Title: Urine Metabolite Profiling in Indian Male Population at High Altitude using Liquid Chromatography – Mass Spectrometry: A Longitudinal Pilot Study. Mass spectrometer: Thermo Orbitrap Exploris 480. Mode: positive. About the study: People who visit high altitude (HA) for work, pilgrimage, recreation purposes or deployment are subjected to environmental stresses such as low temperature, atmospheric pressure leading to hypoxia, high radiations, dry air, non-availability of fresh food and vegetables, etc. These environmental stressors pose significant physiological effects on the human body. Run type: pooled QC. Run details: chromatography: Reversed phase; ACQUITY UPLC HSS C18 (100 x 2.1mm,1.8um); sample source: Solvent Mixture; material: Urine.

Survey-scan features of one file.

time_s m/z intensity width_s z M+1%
285 165.055 9.4e6 5 1 11
285 204.160 7.2e6 4 - -
285 222.099 7.0e6 5 - -
285 207.113 5.4e6 5 - -
285 201.160 4.9e6 4 - -
285 242.666 3.3e6 4 - -
285 354.140 3.2e6 5 - -
285 252.146 3.0e6 4 - -
285 366.203 2.7e6 4 - -
285 158.118 2.2e6 6 - -
285 186.149 1.9e6 4 - -
285 262.119 1.9e6 4 - -
285 251.103 1.8e6 4 - -
286 186.059 1.4e7 3 1 15
286 298.165 6.0e6 5 - -
286 270.134 3.1e6 5 - -
286 257.150 2.3e6 4 - -
287 190.054 1.5e7 4 1 8
287 208.064 1.2e7 5 - -
287 162.059 1.0e7 5 - -
287 521.124 7.5e6 4 - -
287 191.038 5.2e6 4 - -
287 463.193 4.1e6 8 1 20
287 438.098 3.9e6 4 - -
287 119.016 3.7e6 4 - -
287 295.133 3.7e6 4 - -
287 288.031 3.6e6 4 - -
287 102.055 3.2e6 5 - -
287 336.112 2.9e6 5 - -
287 127.021 2.8e6 4 - -
287 553.062 2.7e6 4 - -
287 146.027 2.7e6 4 - -
287 343.162 2.6e6 5 - -
287 456.108 2.6e6 5 - -
287 552.054 2.4e6 4 - -
287 304.049 2.3e6 9 - -
287 251.074 2.0e6 4 - -
288 339.072 5.8e6 4 1 16
288 203.139 3.7e6 5 - -
288 265.155 2.4e6 4 - -
288 396.187 1.9e6 6 - -
288 324.145 1.8e6 4 - -
289 579.234 1.7e7 4 - -
289 296.150 1.3e7 4 - -
289 346.187 9.8e6 5 - -
289 218.139 9.4e6 4 - -
289 127.076 8.7e6 3 - -
289 448.195 7.5e6 4 1 19
289 281.150 6.6e6 4 - -
289 270.044 6.4e6 6 1 15
289 106.050 4.9e6 5 - -
289 173.081 4.6e6 4 - -
289 190.108 3.9e6 4 - -
289 241.119 3.3e6 5 - -
289 328.212 3.2e6 4 - -
289 282.098 3.0e6 4 - -
289 155.071 2.9e6 6 - -
289 328.176 2.9e6 5 - -
289 659.326 2.7e6 4 - -
290 357.130 1.6e7 5 1 14
290 303.108 9.3e6 4 - -
290 381.151 9.3e6 4 - -
290 441.151 5.7e6 5 1 22
290 650.278 5.7e6 4 - -
290 343.101 5.6e6 4 - -
290 304.082 4.9e6 5 1 17
290 216.123 4.0e6 5 - -
290 312.156 3.6e6 5 - -
290 407.186 3.3e6 4 1 24
290 324.192 2.8e6 4 - -
290 362.085 2.6e6 4 - -
290 232.118 2.5e6 6 1 18
290 816.860 2.5e6 5 2 71
290 285.097 2.2e6 4 - -
290 164.038 2.0e6 7 - -
290 169.097 1.9e6 7 - -
290 707.577 1.9e6 5 2 46
290 183.065 1.9e6 10 - -
290 707.326 1.7e6 4 2 130
291 300.181 6.2e6 5 1 16
291 164.071 6.1e6 5 - -
291 283.176 5.8e6 4 - -
291 254.150 5.3e6 4 - -
291 130.159 4.6e6 5 - -
291 300.202 3.5e6 4 - -
291 139.123 3.1e6 4 - -
291 179.118 2.7e6 4 - -
291 322.093 2.4e6 6 - -
291 323.122 1.9e6 5 - -
291 640.207 1.8e6 5 - -
291 261.124 1.7e6 8 - -
292 390.140 4.5e6 4 - -
292 396.141 2.4e6 5 - -
292 283.129 2.2e6 5 - -
292 675.263 1.7e6 6 - -
293 144.081 1.4e7 4 1 11
293 275.161 6.5e6 5 - -
293 309.143 6.1e6 5 - -
293 236.096 5.0e6 5 - -
293 185.081 3.7e6 5 - -
